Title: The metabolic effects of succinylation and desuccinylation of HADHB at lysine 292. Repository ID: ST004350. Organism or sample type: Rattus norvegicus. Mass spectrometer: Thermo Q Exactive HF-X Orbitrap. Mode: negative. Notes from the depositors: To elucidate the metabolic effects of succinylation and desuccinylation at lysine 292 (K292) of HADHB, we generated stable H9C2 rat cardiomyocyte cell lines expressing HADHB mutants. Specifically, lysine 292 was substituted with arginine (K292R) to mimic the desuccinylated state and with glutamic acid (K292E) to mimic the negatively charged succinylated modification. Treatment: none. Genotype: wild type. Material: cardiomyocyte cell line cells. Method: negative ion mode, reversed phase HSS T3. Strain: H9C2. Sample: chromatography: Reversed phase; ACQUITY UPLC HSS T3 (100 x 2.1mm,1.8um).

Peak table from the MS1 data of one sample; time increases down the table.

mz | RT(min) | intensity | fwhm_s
327.9345 | 1.92 | 6.6e5 | 19
152.0014 | 1.92 | 6.3e5 | 13
94.9241 | 1.93 | 6.4e6 | 52
197.1178 | 1.93 | 7.9e5 | 56
301.0697 | 1.93 | 6.3e5 | 5
282.4558 | 1.93 | 5.6e5 | 16
316.4207 | 1.93 | 5.1e5 | 15
155.0340 | 1.93 | 4.9e5 | 7
625.9483 | 1.95 | 5.7e5 | 18
297.0464 | 1.95 | 5.6e5 | 7
387.0263 | 1.95 | 4.8e5 | 4
172.0971 | 1.95 | 4.7e5 | 12
249.0625 | 1.96 | 1.4e6 | 6
260.9760 | 1.96 | 1.3e6 | 22
618.9217 | 1.96 | 8.8e5 | 18
97.0647 | 1.96 | 4.7e5 | 9
463.1224 | 1.96 | 4.7e5 | 5
153.0217 | 1.97 | 6.2e5 | 9
297.9435 | 1.97 | 4.7e5 | 4
154.0861 | 1.98 | 3.0e6 | 16
147.0292 | 1.98 | 6.4e5 | 16
172.1418 | 1.98 | 5.5e5 | 10
144.1018 | 2.00 | 1.7e6 | 9
137.0716 | 2.00 | 8.9e5 | 18
240.0842 | 2.00 | 8.1e5 | 9
265.0814 | 2.00 | 7.6e5 | 5
355.0827 | 2.00 | 6.5e5 | 7
322.0880 | 2.00 | 6.4e5 | 8
579.1516 | 2.00 | 6.3e5 | 5
303.0808 | 2.00 | 6.3e5 | 8
116.0657 | 2.00 | 4.9e5 | 14
437.2134 | 2.01 | 4.9e6 | 7
220.1080 | 2.01 | 3.5e6 | 9
405.1649 | 2.01 | 2.9e6 | 5
459.1958 | 2.01 | 2.5e6 | 7
352.0637 | 2.01 | 1.4e6 | 11
374.0397 | 2.01 | 6.5e5 | 5
277.0650 | 2.02 | 1.3e6 | 8
215.9816 | 2.02 | 1.3e6 | 33
218.1274 | 2.04 | 1.6e6 | 8
